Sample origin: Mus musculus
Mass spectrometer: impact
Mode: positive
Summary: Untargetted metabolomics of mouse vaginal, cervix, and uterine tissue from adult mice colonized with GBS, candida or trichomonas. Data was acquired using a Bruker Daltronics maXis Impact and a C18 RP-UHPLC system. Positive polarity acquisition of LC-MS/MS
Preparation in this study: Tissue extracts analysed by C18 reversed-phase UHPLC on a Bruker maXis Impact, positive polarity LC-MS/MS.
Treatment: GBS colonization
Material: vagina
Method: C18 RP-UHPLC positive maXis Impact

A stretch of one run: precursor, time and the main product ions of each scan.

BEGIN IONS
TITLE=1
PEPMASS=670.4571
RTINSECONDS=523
184.0726 7
311.2945 5
312.2986 3
622.0240 8
667.4232 2
668.6281 2
670.4564 100
END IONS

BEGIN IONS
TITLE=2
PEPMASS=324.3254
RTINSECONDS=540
306.3162 16
324.3250 100
END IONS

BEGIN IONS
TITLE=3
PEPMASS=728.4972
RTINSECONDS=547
184.0723 12
226.9495 4
252.8722 3
264.2700 3
320.2514 3
320.8629 8
505.3377 3
589.4802 4
590.4881 3
627.5291 4
726.5016 3
728.5010 100
END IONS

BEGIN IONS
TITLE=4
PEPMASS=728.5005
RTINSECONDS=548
184.0727 19
252.8768 2
320.8661 6
388.8518 3
589.4849 3
627.5338 4
679.4559 3
725.4658 3
728.4969 100
END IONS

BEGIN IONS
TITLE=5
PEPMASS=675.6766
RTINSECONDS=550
97.1026 2
111.1160 2
135.1164 2
149.1332 4
184.0725 100
185.0762 6
198.1827 2
226.9487 2
303.3041 5
304.3087 2
321.3121 13
322.3185 2
338.2885 2
338.3409 41
339.3435 11
673.4395 3
673.7681 6
674.1025 3
END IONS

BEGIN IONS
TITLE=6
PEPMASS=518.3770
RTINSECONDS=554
90.9763 5
184.8892 4
249.0671 3
270.3116 2
305.1281 28
306.1342 7
361.1915 100
362.1964 25
363.1927 4
417.2550 59
418.2578 16
451.2476 4
451.3770 16
452.3811 4
473.3191 34
474.3170 13
475.3232 2
END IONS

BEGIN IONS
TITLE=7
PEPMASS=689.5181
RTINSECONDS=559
158.9635 5
184.0720 6
216.9180 7
226.9483 7
669.1114 4
669.4517 5
689.5173 100
END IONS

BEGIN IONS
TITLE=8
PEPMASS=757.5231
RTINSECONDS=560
184.0727 77
185.0747 3
186.1250 4
216.9236 6
226.9487 8
352.8063 2
352.8961 4
601.5148 3
615.4903 3
617.5139 3
697.4773 3
757.5236 100
END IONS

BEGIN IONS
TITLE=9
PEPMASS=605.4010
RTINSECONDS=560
86.0967 3
104.1074 30
124.9995 4
129.9861 3
158.9631 2
184.0723 100
184.8881 2
185.0746 3
200.9533 4
258.1093 6
265.9654 3
425.3975 2
590.4600 6
591.4614 2
601.4673 2
602.4680 30
603.4720 9
605.4027 18
END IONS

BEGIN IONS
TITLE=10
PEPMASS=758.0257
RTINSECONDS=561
81.0699 3
146.9823 4
158.9627 4
184.0723 94
185.0787 5
216.9195 3
218.9202 3
226.9481 8
339.2863 3
352.8024 3
420.8825 3
505.3316 4
597.4834 3
601.5198 4
617.5166 3
755.5228 3
756.5169 5
758.0208 100
END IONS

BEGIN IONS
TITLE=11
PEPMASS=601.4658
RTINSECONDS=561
158.9628 4
226.9507 7
265.9610 2
601.4635 100
END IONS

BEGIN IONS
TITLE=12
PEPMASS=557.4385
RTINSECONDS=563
90.9760 2
129.9864 3
158.9634 3
216.9217 5
218.9180 5
226.9523 10
252.8725 2
557.4401 100
END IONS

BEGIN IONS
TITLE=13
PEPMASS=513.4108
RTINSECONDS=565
146.7758 5
158.9607 10
184.8878 20
513.4107 100
END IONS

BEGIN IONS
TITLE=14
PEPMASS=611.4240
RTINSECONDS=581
104.1056 19
184.0732 70
184.8888 7
185.0739 9
200.9527 16
226.9494 14
252.8761 8
281.2976 5
282.2790 20
283.2852 12
299.3047 9
300.3089 5
310.3076 17
327.3362 19
565.5706 9
608.4676 18
609.4635 9
611.4247 100
END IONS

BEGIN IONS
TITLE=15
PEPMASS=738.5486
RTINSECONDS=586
129.9862 5
158.9639 9
184.0734 9
203.1805 6
226.9485 22
227.9515 4
265.9600 10
311.2635 3
597.4863 20
598.4871 9
599.4915 4
735.5028 6
736.8219 22
738.5465 100
END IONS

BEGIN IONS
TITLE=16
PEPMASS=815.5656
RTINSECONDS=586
146.9777 7
158.9608 5
184.0720 94
185.0789 6
200.9537 3
207.9977 17
216.9268 3
226.9483 8
320.8590 3
605.5516 5
606.5517 4
627.5293 4
628.5426 6
629.5481 3
752.5272 3
759.4641 4
812.5013 3
815.5633 100
END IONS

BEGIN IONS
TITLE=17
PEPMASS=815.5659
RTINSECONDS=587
86.0967 2
90.9793 2
120.9647 3
184.0724 67
185.0760 7
200.9504 3
207.9981 11
216.9217 3
226.9516 12
447.2817 2
606.5341 3
628.5461 3
752.5392 3
811.6102 3
812.5381 3
812.5998 2
813.5285 5
815.5618 100
END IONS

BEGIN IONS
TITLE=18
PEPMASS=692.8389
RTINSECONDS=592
90.9776 1
158.9630 8
184.0721 15
185.0794 1
216.9210 8
218.9195 3
226.9503 12
252.8730 2
283.2627 2
311.2238 2
311.2931 100
312.2992 14
313.2941 2
352.8019 4
352.8941 1
END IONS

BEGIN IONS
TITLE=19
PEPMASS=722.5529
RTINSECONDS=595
90.9759 2
158.9650 4
184.0735 7
216.9196 6
226.9505 13
265.9587 2
312.8385 2
362.9200 2
625.5198 2
719.5065 4
722.5537 100
END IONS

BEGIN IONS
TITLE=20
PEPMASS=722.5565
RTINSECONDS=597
90.9786 3
158.9647 6
184.0720 17
216.9240 5
226.9509 19
243.9401 4
663.7751 3
719.9930 2
722.5559 100
END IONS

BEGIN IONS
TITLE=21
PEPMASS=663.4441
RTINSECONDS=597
90.9763 6
129.9889 7
158.9636 31
164.9232 6
184.8849 10
218.9223 6
226.9501 48
252.8732 14
265.9557 12
311.2943 8
320.8640 13
388.8483 8
622.0254 5
663.4446 100
END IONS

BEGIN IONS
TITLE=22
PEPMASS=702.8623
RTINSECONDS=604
90.9765 6
129.9897 3
158.9645 19
184.0718 15
226.9508 100
227.9537 9
228.9553 3
252.8819 4
265.9597 4
294.9424 4
362.9254 15
430.9128 5
620.5297 4
669.4690 3
682.7905 4
683.1325 3
END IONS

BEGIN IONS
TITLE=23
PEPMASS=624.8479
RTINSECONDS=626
158.9628 2
216.9211 2
226.9506 3
393.9695 3
413.9718 1
415.9732 1
455.9878 3
475.9924 3
477.9877 4
540.0060 10
541.0071 1
558.0151 4
622.0284 100
623.0314 16
END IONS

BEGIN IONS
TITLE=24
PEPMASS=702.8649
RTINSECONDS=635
90.9774 6
129.9861 5
158.9637 29
216.9203 4
226.9505 100
227.9517 5
228.9542 3
265.9583 10
294.9403 10
313.3020 3
362.9257 15
430.9075 8
658.4467 3
END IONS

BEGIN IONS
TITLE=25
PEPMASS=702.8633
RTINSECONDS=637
90.9773 7
129.9871 7
158.9634 20
216.9207 3
226.9498 100
227.9478 3
228.9559 2
265.9612 8
294.9370 7
313.3044 3
320.8597 2
362.9288 11
430.9152 6
END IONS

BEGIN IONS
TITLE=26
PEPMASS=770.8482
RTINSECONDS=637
90.9755 5
158.9631 14
216.9224 2
226.9500 100
243.9399 2
265.9608 10
294.9400 7
362.9239 20
363.9258 2
364.9337 3
430.9097 9
498.9086 4
END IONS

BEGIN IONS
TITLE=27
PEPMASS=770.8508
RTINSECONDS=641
90.9757 5
129.9864 4
158.9622 14
197.9737 2
216.9230 2
226.9504 100
227.9553 5
265.9590 8
294.9377 5
362.9265 20
430.9141 10
432.9157 2
498.8988 2
566.8977 2
770.8549 5
END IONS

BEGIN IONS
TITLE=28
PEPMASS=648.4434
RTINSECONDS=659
90.9751 6
129.9860 15
158.9621 32
200.9540 7
226.9493 46
239.9681 6
242.9186 8
243.9397 12
265.9593 12
648.4404 100
END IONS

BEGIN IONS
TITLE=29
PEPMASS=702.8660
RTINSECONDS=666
90.9775 4
129.9854 3
158.9633 24
184.0744 3
226.9498 100
227.9539 4
228.9584 1
265.9631 6
294.9367 6
362.9239 13
430.9152 8
639.4982 1
END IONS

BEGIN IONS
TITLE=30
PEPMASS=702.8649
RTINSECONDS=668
90.9769 5
129.9878 4
158.9636 26
197.9795 1
226.8997 2
226.9499 100
227.9538 4
228.9531 2
265.9628 7
294.9362 7
362.9270 13
430.9117 5
639.5084 2
682.1517 1
END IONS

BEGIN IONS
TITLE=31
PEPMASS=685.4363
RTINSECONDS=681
226.9497 1
685.4369 100
END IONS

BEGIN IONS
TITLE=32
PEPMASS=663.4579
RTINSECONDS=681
129.9866 3
158.9642 7
226.9512 15
265.9623 5
383.1360 5
439.2026 25
440.2075 9
495.2663 100
496.2671 31
497.2747 6
551.2436 3
551.3288 74
552.3329 30
553.3305 5
607.3920 52
608.3941 18
609.4061 5
663.4527 20
END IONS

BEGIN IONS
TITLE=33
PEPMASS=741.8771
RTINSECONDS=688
90.9763 7
129.9887 21
158.9644 25
197.9750 10
200.9485 6
226.9517 100
228.9554 4
265.9612 100
333.9499 5
362.9244 10
401.9379 11
430.9138 12
469.9285 10
599.5004 12
END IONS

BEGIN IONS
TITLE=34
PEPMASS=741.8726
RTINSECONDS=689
90.9769 10
129.9864 26
158.9622 21
197.9747 14
200.9494 5
226.9497 72
265.9606 100
266.9646 4
294.9400 4
313.2746 5
333.9531 4
362.9256 10
401.9365 14
469.9228 9
599.5111 8
END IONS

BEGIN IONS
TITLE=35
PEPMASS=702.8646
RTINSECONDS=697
90.9761 5
129.9862 2
158.9640 22
197.9769 2
226.9496 100
227.9529 3
228.9520 1
265.9612 3
294.9367 6
362.9236 13
363.9312 1
430.9151 5
END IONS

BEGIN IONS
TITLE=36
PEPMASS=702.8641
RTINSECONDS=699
90.9763 6
158.9635 21
197.9713 2
226.9502 100
227.9278 1
227.9551 4
228.9539 1
265.9612 6
294.9362 6
362.9260 19
430.9108 5
END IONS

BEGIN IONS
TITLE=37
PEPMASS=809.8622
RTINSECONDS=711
90.9783 7
129.9871 16
158.9645 23
197.9757 8
226.9508 89
227.9532 4
265.9619 100
266.9637 8
294.9380 4
304.9709 6
333.9519 9
362.9252 23
401.9369 22
430.9058 10
469.9222 16
498.9004 5
537.9069 5
END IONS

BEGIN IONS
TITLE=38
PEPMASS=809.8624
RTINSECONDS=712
90.9767 12
129.9872 15
158.9635 18
197.9742 6
226.9502 74
227.9536 5
265.9619 100
266.9684 5
294.9344 5
304.9722 4
333.9406 5
362.9249 17
401.9352 17
402.9425 3
430.9142 11
469.9242 15
537.9063 3
END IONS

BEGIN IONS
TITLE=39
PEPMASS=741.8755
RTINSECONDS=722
90.9759 13
129.9856 19
158.9648 46
197.9759 13
200.9540 7
203.1731 5
226.9510 91
265.9611 100
266.9621 7
267.9664 7
294.9351 7
313.2791 8
362.9262 19
401.9289 7
469.9325 17
599.5046 14
END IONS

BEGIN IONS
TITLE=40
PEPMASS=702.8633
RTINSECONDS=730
90.9771 5
146.9812 2
158.9631 21
184.0726 8
226.9505 100
227.9549 4
228.9535 1
294.9374 5
362.9248 14
363.9273 1
430.9122 8
498.8989 1
566.8851 1
END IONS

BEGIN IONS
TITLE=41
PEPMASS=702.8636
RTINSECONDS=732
90.9770 5
158.9634 21
184.0725 2
226.9504 100
227.9536 3
294.9377 5
362.9254 15
430.9124 7
END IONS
